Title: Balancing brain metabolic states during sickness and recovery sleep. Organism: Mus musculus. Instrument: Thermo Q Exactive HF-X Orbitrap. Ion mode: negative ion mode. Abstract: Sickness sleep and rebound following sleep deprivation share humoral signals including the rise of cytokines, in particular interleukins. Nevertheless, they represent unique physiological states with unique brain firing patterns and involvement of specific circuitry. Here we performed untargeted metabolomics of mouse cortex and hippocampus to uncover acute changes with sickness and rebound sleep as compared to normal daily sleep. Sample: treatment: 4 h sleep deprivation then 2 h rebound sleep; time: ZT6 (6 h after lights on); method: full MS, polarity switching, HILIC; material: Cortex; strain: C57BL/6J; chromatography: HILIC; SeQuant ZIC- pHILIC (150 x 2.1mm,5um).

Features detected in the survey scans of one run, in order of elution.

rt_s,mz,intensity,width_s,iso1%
275,186.078,3.3e5,12,-
275,108.020,3.2e5,4,-
275,139.016,2.9e5,15,-
276,135.069,1.7e6,11,-
276,135.063,1.4e6,9,-
276,179.056,1.1e6,19,-
276,195.087,3.8e5,17,-
276,124.988,3.6e5,13,-
277,103.040,8.7e5,25,-
278,134.049,1.3e6,27,-
278,125.002,4.9e5,9,-
279,126.987,3.7e6,17,-
279,111.020,1.4e6,7,-
279,253.129,9.9e5,18,12
279,405.124,4.2e5,16,-
279,108.045,3.1e5,12,-
280,143.108,3.6e6,8,-
280,129.092,2.9e6,8,-
280,73.029,2.3e6,13,4
280,125.995,1.7e6,10,-
280,135.079,1.1e6,17,-
280,135.064,1.0e6,11,-
280,123.022,6.0e5,17,-
280,144.030,4.8e5,24,-
282,135.054,1.3e6,10,-
282,135.076,3.3e5,11,-
283,93.034,4.1e6,6,-
283,79.957,8.3e5,10,-
284,106.981,6.1e5,20,-
284,125.991,6.0e5,17,-
284,195.044,3.3e5,18,-
285,317.018,7.0e5,18,12
285,124.994,5.2e5,17,-
285,299.008,3.2e5,27,-
285,166.051,2.9e5,9,-
286,315.003,6.3e5,25,9
286,272.972,3.2e5,16,-
287,255.233,3.6e6,8,-
287,171.139,1.8e6,33,-
287,199.170,1.1e6,47,-
287,336.079,1.1e6,24,9
288,132.057,3.1e6,5,-
288,134.047,3.1e6,5,-
288,163.062,2.4e6,5,-
288,121.052,2.4e6,5,-
288,145.052,2.0e6,5,-
288,134.036,2.0e6,5,-
288,148.052,1.5e6,5,-
288,133.052,1.4e6,5,-
288,136.051,1.3e6,5,-
288,131.036,1.3e6,5,-
288,171.068,1.3e6,9,-
288,122.036,1.2e6,5,-
288,157.052,1.2e6,5,-
288,120.057,1.1e6,5,-
288,82.041,1.1e6,5,-
288,159.068,1.1e6,8,-
288,177.078,1.0e6,6,-
288,175.062,9.9e5,6,-
288,147.068,9.8e5,5,-
288,150.067,9.6e5,5,-
288,124.052,9.4e5,5,-
288,173.083,9.3e5,5,-
288,118.041,9.2e5,5,-
288,130.041,7.4e5,5,-
288,108.020,7.2e5,8,-
288,162.067,6.9e5,8,-
288,186.078,5.9e5,6,-
288,161.046,5.6e5,5,-
288,138.067,5.5e5,5,-
288,172.063,5.3e5,9,-
288,105.046,4.5e5,5,-
288,135.054,4.4e5,7,-
288,146.072,4.2e5,6,-
288,134.072,4.2e5,8,-
288,173.046,4.1e5,8,-
288,144.057,3.7e5,8,-
288,187.062,3.5e5,6,-
288,133.041,3.5e5,6,-
288,160.052,3.5e5,10,-
288,198.079,3.5e5,9,-
288,152.046,3.5e5,6,-
288,201.078,3.4e5,9,-
288,108.057,3.2e5,6,-
288,164.083,3.0e5,5,-
288,184.062,2.9e5,7,-
289,152.035,6.8e5,441,-
289,123.022,5.4e5,12,-
289,94.990,3.2e5,10,-
291,369.061,2.5e6,18,11
292,110.025,4.6e5,19,-
292,96.977,4.1e5,9,-
293,115.040,1.0e6,10,-
293,119.035,5.5e5,35,-
294,94.990,3.2e5,6,-
295,126.987,1.5e6,12,-
296,199.170,1.1e6,5,-
297,76.970,5.5e5,38,-
298,101.061,4.5e6,16,-
298,255.233,3.5e6,8,-
298,219.175,3.3e6,23,-
298,135.031,2.9e6,6,-
298,164.072,2.3e6,6,-
298,73.029,2.2e6,8,-
298,174.099,2.1e6,6,-
298,112.986,9.7e5,46,-
298,93.001,8.2e5,16,-
298,245.078,5.4e5,18,-
300,93.035,4.4e6,15,-
300,328.045,2.1e6,29,10
300,147.030,3.0e5,11,-
301,101.024,7.4e5,32,-
303,143.108,3.5e6,7,-
303,109.041,1.9e6,9,-
303,91.030,1.2e6,5,-
303,120.057,7.1e5,5,-
303,136.052,6.6e5,19,-
303,105.046,5.0e5,8,14
303,130.041,4.8e5,3,-
303,110.036,4.7e5,12,-
303,173.095,4.5e5,6,-
303,118.041,3.9e5,9,-
303,186.079,3.4e5,9,-
304,73.029,2.1e6,7,-
305,138.020,3.6e6,7,-
305,129.092,2.5e6,7,-
305,283.264,2.4e6,7,-
305,322.114,4.9e5,32,17
306,107.036,3.0e6,5,-
306,132.057,1.7e6,5,-
306,83.025,1.5e6,23,-
306,163.063,1.3e6,5,8
306,121.052,1.2e6,5,-
306,148.052,9.5e5,5,-
306,145.052,9.0e5,8,-
306,134.036,8.7e5,5,-
306,133.052,8.3e5,5,-
306,82.041,7.5e5,11,-
306,122.036,5.7e5,5,-
306,177.078,5.5e5,6,-
306,131.036,5.4e5,9,-
306,159.068,5.4e5,7,-
306,175.062,5.4e5,7,-
306,171.068,5.1e5,7,-
306,157.052,4.8e5,9,-
306,108.020,4.2e5,14,-
306,162.067,3.8e5,9,-
306,173.083,3.5e5,6,-
306,149.046,3.3e5,5,-
308,173.095,1.1e6,5,-
309,106.041,4.6e6,12,-
309,255.233,3.4e6,89,-
310,121.029,4.5e6,23,-
310,143.108,3.6e6,8,-
310,283.264,2.7e6,65,-
310,73.029,2.1e6,12,-
310,146.046,1.8e6,34,7
310,75.009,1.2e6,33,-
311,129.092,2.6e6,7,-
311,217.083,1.4e6,33,-
311,193.072,1.1e6,10,10
311,135.945,8.5e5,24,-
311,147.045,3.0e5,17,-
312,93.035,4.3e6,26,-
312,173.095,1.3e6,6,-
312,189.040,1.2e6,9,-
312,156.075,4.6e5,14,-
313,89.024,2.0e6,10,-
313,199.170,1.1e6,70,-
315,107.036,2.0e6,7,-
315,109.041,1.1e6,6,-
315,121.052,8.2e5,6,-
315,131.036,3.6e5,9,-
315,147.068,3.0e5,10,-
318,187.072,1.0e6,11,-
318,93.001,8.4e5,12,-
322,138.020,3.7e6,17,-
322,129.092,2.5e6,10,-
322,73.029,2.3e6,5,-
322,89.024,2.1e6,6,-
322,124.991,1.4e6,8,-
322,174.041,1.1e6,14,-
323,101.061,4.5e6,18,-
323,235.082,1.8e6,33,10
324,143.108,3.4e6,25,-
326,138.020,3.7e6,16,-
326,89.024,2.0e6,39,-
326,174.041,9.9e5,37,-
326,169.098,7.8e5,97,-
326,135.945,7.5e5,7,-
328,163.062,3.0e5,12,-
329,187.072,1.9e6,12,-
329,115.040,9.6e5,12,-
329,93.001,8.4e5,12,-
330,94.990,3.1e5,9,-
331,132.057,5.9e5,8,-
332,123.022,2.9e5,8,-
334,121.029,4.5e6,17,-
335,101.024,7.2e5,15,-
338,73.029,2.2e6,39,-
338,93.001,8.5e5,7,-
339,115.040,9.7e5,8,7
339,80.917,7.3e5,6,-
339,174.957,3.1e5,7,-
340,78.919,8.5e5,6,-
340,94.990,3.3e5,6,-
344,101.061,4.5e6,14,-
344,93.035,4.3e6,14,-
344,187.072,1.9e6,8,-
346,80.917,1.5e6,8,-
346,78.919,1.4e6,6,-
346,115.040,9.4e5,21,-
348,140.919,4.8e5,18,-
348,254.933,3.5e5,18,-
349,121.029,4.3e6,5,-
349,137.104,2.7e6,6,-
351,138.020,3.9e6,12,-
351,80.917,1.7e6,12,-
351,78.919,1.3e6,15,-
351,93.001,9.2e5,41,-
351,252.935,4.1e5,20,-
352,270.946,9.8e5,24,-
352,142.917,4.7e5,23,-
355,138.020,3.6e6,5,-
355,272.944,8.9e5,24,-
356,320.092,6.7e5,21,13
357,129.092,2.6e6,29,-
358,107.036,1.4e6,5,-
358,132.057,8.5e5,5,-
358,76.970,7.1e5,51,-
358,121.052,5.7e5,3,-
358,123.022,5.6e5,26,-
358,163.063,4.4e5,11,-
358,148.052,4.2e5,5,-
358,145.052,3.6e5,5,-
360,101.024,7.1e5,17,-
361,138.020,3.9e6,12,-
361,178.072,5.4e5,16,-
361,202.108,3.2e5,19,-
362,87.045,3.6e6,50,-
362,169.098,1.0e6,51,-
362,168.050,6.3e5,93,-
362,155.046,5.7e5,23,-
362,132.030,5.2e5,26,-
362,136.101,4.6e5,14,-
362,94.990,4.0e5,25,-
362,264.109,3.9e5,15,-
363,102.056,8.1e5,128,-
363,116.072,4.4e5,18,-
363,160.061,3.2e5,12,-
364,89.024,1.7e6,9,-
364,174.957,6.4e5,24,-
365,121.029,4.4e6,11,-
365,76.970,7.6e5,8,-
368,174.957,6.0e5,5,-
368,121.051,3.4e5,14,-
372,143.108,3.6e6,46,-
372,85.029,1.2e6,99,-
372,94.990,3.3e5,10,-
372,317.101,3.3e5,32,-
373,101.024,8.1e5,10,-
373,152.996,7.2e5,7,-
374,93.035,4.5e6,78,-
374,138.020,3.9e6,17,-
374,129.092,2.6e6,9,-
374,76.970,8.0e5,28,-
375,101.061,4.5e6,17,-
377,123.022,6.7e5,12,-
378,174.957,8.4e5,9,-
378,478.161,4.8e5,12,18
379,135.031,1.1e6,11,5
379,254.015,4.0e5,36,-
380,129.092,2.6e6,7,-
380,391.065,6.5e5,25,15
380,123.022,6.1e5,12,-
380,107.036,3.0e5,7,-
381,283.264,2.0e6,138,-
381,170.997,1.0e6,60,-
381,174.957,8.7e5,5,-
381,169.098,8.3e5,9,-
382,171.139,1.8e6,96,-
382,89.024,1.7e6,24,5
382,84.009,1.4e6,171,-
382,389.049,3.5e5,23,-
382,350.109,3.2e5,25,-
383,154.058,2.0e6,5,-
383,96.977,6.8e5,109,-
384,73.029,2.2e6,18,-
384,135.045,2.9e5,137,-
386,166.994,1.7e6,56,-
386,147.030,1.4e6,29,-
386,151.040,7.3e5,181,-
387,163.061,1.7e6,6,7
387,174.957,9.5e5,5,-
388,101.061,4.5e6,6,-
388,219.175,3.4e6,113,-
388,390.134,1.0e6,8,13
388,95.980,1.0e6,174,-
388,152.996,7.9e5,12,-
388,105.019,5.4e5,35,-
388,94.990,3.6e5,20,-
389,101.024,8.2e5,14,-
390,148.044,2.9e6,15,8
390,93.001,9.0e5,11,-
391,106.041,2.5e6,7,-
391,107.036,1.3e6,5,-
391,172.958,8.3e5,45,-
391,109.041,8.1e5,8,-
391,121.052,5.9e5,6,-
391,148.052,4.6e5,5,-
391,145.052,4.6e5,6,-
391,134.036,3.6e5,6,-
391,133.052,3.3e5,6,-
391,120.057,3.2e5,5,-
391,136.051,3.0e5,5,-
391,122.036,3.0e5,6,-
392,208.986,1.5e6,6,-
392,226.012,3.1e5,7,-
393,208.934,8.9e5,6,-
393,123.022,6.6e5,21,-
393,94.990,3.1e5,11,-
395,101.061,4.4e6,14,-
395,138.020,3.8e6,16,-
395,196.065,9.4e5,7,-
395,115.040,9.4e5,5,6
395,87.009,8.6e5,37,-
395,173.057,4.4e5,12,-
396,89.024,1.8e6,6,-
396,372.971,9.8e5,68,10
397,222.098,5.0e5,14,-
398,98.967,4.6e6,7,-
399,87.009,8.9e5,6,-
399,226.012,3.7e5,7,-
401,208.986,3.8e6,9,-
401,174.957,1.2e6,10,-
401,76.970,8.5e5,19,-
401,258.075,5.1e5,12,-
403,165.019,3.4e6,27,8
404,147.030,1.7e6,17,-
404,489.239,5.3e5,9,21
406,179.056,3.1e5,20,-
407,157.123,4.3e6,6,-
407,101.061,4.1e6,11,-
407,138.020,3.5e6,16,-
407,208.935,2.3e6,6,-
407,173.009,2.0e6,5,-
407,73.029,1.9e6,12,-
408,101.061,4.1e6,3,-
408,115.040,9.2e5,23,-
408,187.098,5.3e5,10,-
409,87.045,3.2e6,14,-
410,157.123,4.3e6,10,-
410,203.083,3.2e6,9,13
410,147.030,2.0e6,8,-
410,171.139,1.5e6,7,-
410,117.019,8.7e5,142,-
410,334.991,3.6e5,11,-
412,89.024,1.7e6,21,-
412,316.981,5.3e5,10,-
413,243.062,1.9e6,5,-
413,87.009,1.3e6,12,-
413,239.004,9.6e5,10,-
413,242.078,5.4e5,10,13
414,174.957,1.5e6,9,-
414,96.977,6.8e5,8,-
414,278.055,3.8e5,11,-
415,181.029,1.9e6,6,5
415,212.023,3.1e5,8,-
416,101.061,3.9e6,6,-
416,243.062,3.3e6,7,9
416,196.065,2.6e6,19,-
416,129.092,2.2e6,6,-
416,174.041,8.8e5,58,-
416,189.004,7.7e5,26,-
416,232.925,5.0e5,14,-
416,188.093,3.0e5,51,-
417,256.059,1.9e6,15,9
417,142.998,1.7e6,23,-
417,174.957,1.7e6,10,-
417,92.928,1.4e6,11,-
417,94.925,1.0e6,15,-
417,189.040,8.8e5,8,-
417,312.908,7.9e5,20,25
417,209.934,5.2e5,10,-
417,153.030,4.6e5,8,-
417,198.954,4.4e5,44,-
417,276.932,3.5e5,21,-
417,96.971,3.1e5,12,-
418,147.030,2.4e6,7,-
418,330.919,1.0e6,17,24
418,72.943,6.0e5,11,-
418,96.962,3.5e5,15,-
419,208.935,4.4e6,15,-
419,258.921,7.8e5,19,-
419,169.098,7.4e5,69,-
419,286.912,6.6e5,10,-
419,211.039,4.0e5,10,-
419,258.075,3.9e5,9,-
419,329.922,3.1e5,18,-
419,132.954,3.1e5,15,-
